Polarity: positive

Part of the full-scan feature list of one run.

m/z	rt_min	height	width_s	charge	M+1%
338.332	16.09	6.3e1	16	-	-
489.321	16.09	6.1e1	4	-	-
428.404	16.09	5.5e1	5	-	-
471.340	16.09	5.4e1	5	-	-
429.313	16.09	5.1e1	5	-	-
284.906	16.09	5.1e1	16	-	-
920.685	16.09	4.0e1	4	-	-
610.603	16.10	1.1e2	6	-	-
493.430	16.10	1.1e2	11	-	-
658.605	16.10	9.1e1	11	-	-
450.384	16.10	8.9e1	9	-	-
422.364	16.10	8.0e1	9	-	-
448.367	16.10	7.9e1	16	-	-
515.409	16.10	7.5e1	6	-	-
243.885	16.10	7.2e1	5	-	-
920.673	16.10	5.5e1	4	-	-
700.642	16.10	5.4e1	4	-	-
141.961	16.10	4.3e1	4	-	-
631.462	16.10	4.0e1	6	-	-
461.261	16.10	3.6e1	5	-	-
525.495	16.11	1.3e2	11	-	-
453.393	16.11	1.0e2	7	-	-
502.420	16.11	8.2e1	9	-	-
472.464	16.11	4.0e1	5	-	-
596.587	16.12	1.4e2	21	-	-
575.511	16.12	1.3e2	9	-	-
595.577	16.12	1.2e2	3	-	-
452.392	16.12	1.2e2	6	-	-
493.438	16.12	9.6e1	5	-	-
557.446	16.12	9.5e1	10	-	-
668.581	16.12	7.4e1	4	-	-
790.543	16.12	5.1e1	4	-	-
577.382	16.12	5.1e1	4	-	-
349.277	16.12	4.9e1	11	-	-
639.649	16.12	4.6e1	5	-	-
718.508	16.12	4.6e1	10	-	-
688.499	16.12	4.4e1	10	-	-
547.364	16.12	4.2e1	8	-	-
282.276	16.12	3.5e1	5	-	-
615.505	16.13	1.4e2	4	-	-
512.390	16.13	1.2e2	11	-	-
609.578	16.13	9.4e1	3	-	-
613.511	16.13	9.3e1	6	-	-
391.278	16.13	8.3e1	8	-	-
462.385	16.13	7.3e1	12	-	-
503.421	16.13	7.1e1	5	-	-
682.611	16.13	6.4e1	5	-	-
433.336	16.13	6.3e1	39	-	-
365.278	16.13	5.8e1	12	-	-
686.638	16.13	5.5e1	6	-	-
412.373	16.13	4.8e1	13	-	-
673.617	16.13	4.8e1	8	-	-
678.227	16.13	4.3e1	4	-	-
389.277	16.13	4.3e1	6	-	-
663.432	16.13	4.2e1	5	-	-
442.434	16.13	4.1e1	3	-	-
486.481	16.13	4.1e1	8	-	-
420.337	16.13	3.8e1	8	-	-
458.360	16.13	3.8e1	6	-	-
628.546	16.13	1.4e2	19	-	-
702.514	16.13	1.1e2	9	-	-
649.611	16.13	9.3e1	3	-	-
488.398	16.13	7.7e1	4	-	-
377.286	16.13	7.1e1	11	-	-
474.390	16.13	7.0e1	13	-	-
625.508	16.13	5.9e1	6	-	-
575.402	16.13	5.8e1	7	-	-
434.354	16.13	5.5e1	4	-	-
486.380	16.13	5.3e1	6	-	-
352.297	16.13	4.4e1	6	-	-
600.522	16.14	1.5e2	12	-	-
525.489	16.14	1.4e2	5	-	-
495.450	16.14	1.2e2	12	-	-
589.522	16.14	1.2e2	7	-	-
425.360	16.14	1.0e2	25	-	-
139.988	16.14	9.7e1	6	-	-
484.472	16.14	9.2e1	24	-	-
443.327	16.14	8.8e1	8	-	-
638.636	16.14	8.7e1	5	-	-
517.435	16.14	8.5e1	6	-	-
460.370	16.14	6.2e1	24	-	-
651.637	16.14	6.0e1	5	-	-
149.024	16.14	4.7e1	15	-	-
229.136	16.14	3.8e1	5	-	-
585.476	16.15	8.4e1	12	-	-
582.466	16.15	6.7e1	4	-	-
716.672	16.15	4.7e1	9	-	-
921.672	16.15	3.7e1	4	-	-
573.400	16.16	1.1e2	5	-	-
559.479	16.16	1.0e2	5	-	-
686.517	16.16	9.7e1	6	-	-
527.407	16.16	7.5e1	6	-	-
597.489	16.16	7.2e1	4	-	-
489.328	16.16	6.5e1	3	-	-
397.332	16.16	6.0e1	11	-	-
680.675	16.16	5.5e1	6	-	-
726.617	16.16	5.4e1	4	-	-
704.687	16.16	5.4e1	4	-	-
644.464	16.16	5.1e1	6	-	-
442.426	16.16	4.6e1	5	-	-
428.409	16.16	4.3e1	6	-	-
678.236	16.16	4.2e1	6	-	-
381.309	16.16	3.7e1	3	-	-
504.430	16.17	1.2e2	4	-	-
545.460	16.17	1.1e2	12	-	-
664.633	16.17	1.0e2	8	-	-
635.597	16.17	8.6e1	3	-	-
437.361	16.17	8.6e1	6	-	-
690.649	16.17	7.6e1	11	-	-
319.292	16.17	7.4e1	4	-	-
712.610	16.17	7.1e1	8	-	-
703.534	16.17	6.7e1	6	-	-
394.336	16.17	6.5e1	10	-	-
655.556	16.17	6.3e1	4	-	-
597.594	16.17	6.2e1	5	-	-
460.363	16.17	5.8e1	5	-	-
456.442	16.17	5.6e1	6	-	-
217.103	16.17	5.6e1	27	-	-
747.547	16.17	4.3e1	3	-	-
498.481	16.18	1.4e2	9	-	-
530.445	16.18	1.3e2	15	-	-
685.508	16.18	1.2e2	10	-	-
595.568	16.18	1.2e2	3	-	-
670.567	16.18	1.1e2	8	-	-
503.400	16.18	9.0e1	5	-	-
470.450	16.18	8.2e1	5	-	-
666.653	16.18	6.8e1	8	-	-
707.471	16.18	5.6e1	8	-	-
393.301	16.18	5.5e1	7	-	-
741.601	16.18	4.1e1	3	-	-
463.385	16.19	9.9e1	11	-	-
502.408	16.19	8.2e1	4	-	-
692.640	16.19	7.0e1	7	-	-
596.485	16.19	6.6e1	11	-	-
455.345	16.19	6.5e1	4	-	-
465.318	16.19	6.2e1	7	-	-
385.283	16.19	5.2e1	5	-	-
658.494	16.19	1.3e2	7	1	52
521.459	16.19	1.3e2	6	-	-
449.367	16.19	9.0e1	30	-	-
411.342	16.19	8.2e1	6	-	-
688.637	16.19	6.8e1	3	-	-
553.402	16.19	5.3e1	4	-	-
630.450	16.19	5.3e1	5	-	-
744.545	16.19	5.2e1	7	-	-
713.577	16.19	3.9e1	3	-	-
656.557	16.20	1.4e2	15	-	-
452.395	16.20	1.2e2	31	-	-
612.517	16.20	1.2e2	10	-	-
559.473	16.20	1.1e2	3	-	-
555.543	16.20	1.0e2	4	-	-
439.379	16.20	8.6e1	21	-	-
146.982	16.20	8.0e1	53	-	-
426.388	16.20	6.9e1	12	-	-
371.270	16.20	6.8e1	6	-	-
499.491	16.20	6.3e1	11	-	-
660.480	16.20	5.9e1	5	-	-
310.307	16.20	5.6e1	3	-	-
291.244	16.20	5.6e1	4	-	-
363.280	16.20	5.5e1	3	-	-
790.558	16.20	5.2e1	5	1	76
375.261	16.20	4.1e1	3	-	-
542.424	16.21	1.5e2	8	-	-
650.623	16.21	1.2e2	6	-	-
621.584	16.21	1.0e2	9	-	-
477.391	16.21	1.0e2	7	-	-
640.557	16.21	9.1e1	4	-	-
475.383	16.21	8.9e1	38	-	-
450.387	16.21	8.3e1	4	-	-
408.351	16.21	7.4e1	16	-	-
486.373	16.21	7.0e1	4	-	-
556.559	16.21	6.4e1	4	-	-
354.279	16.21	5.3e1	8	-	-
690.662	16.21	5.2e1	5	-	-
341.276	16.21	4.9e1	22	-	-
653.642	16.21	4.4e1	5	-	-
537.388	16.21	3.3e1	4	-	-
509.469	16.22	1.4e2	9	-	-
642.567	16.22	1.2e2	9	-	-
589.522	16.22	1.1e2	4	-	-
633.586	16.22	1.0e2	2	-	-
557.433	16.22	1.0e2	13	-	-
465.392	16.22	9.5e1	4	-	-
672.616	16.22	8.6e1	8	-	-
443.318	16.22	8.0e1	4	-	-
422.358	16.22	7.7e1	7	-	-
600.439	16.22	6.9e1	4	-	-
313.231	16.22	6.6e1	10	-	-
471.353	16.22	6.1e1	6	-	-
747.534	16.22	4.8e1	3	-	-
223.984	16.22	4.5e1	5	-	-
724.611	16.22	4.0e1	5	-	-
714.664	16.22	4.0e1	6	-	-
658.485	16.23	1.3e2	4	-	-
603.530	16.23	1.2e2	6	-	-
504.433	16.23	1.1e2	34	-	-
490.415	16.23	1.1e2	7	-	-
481.430	16.23	1.0e2	13	-	-
635.586	16.23	9.5e1	4	-	-
380.316	16.23	9.3e1	22	-	-
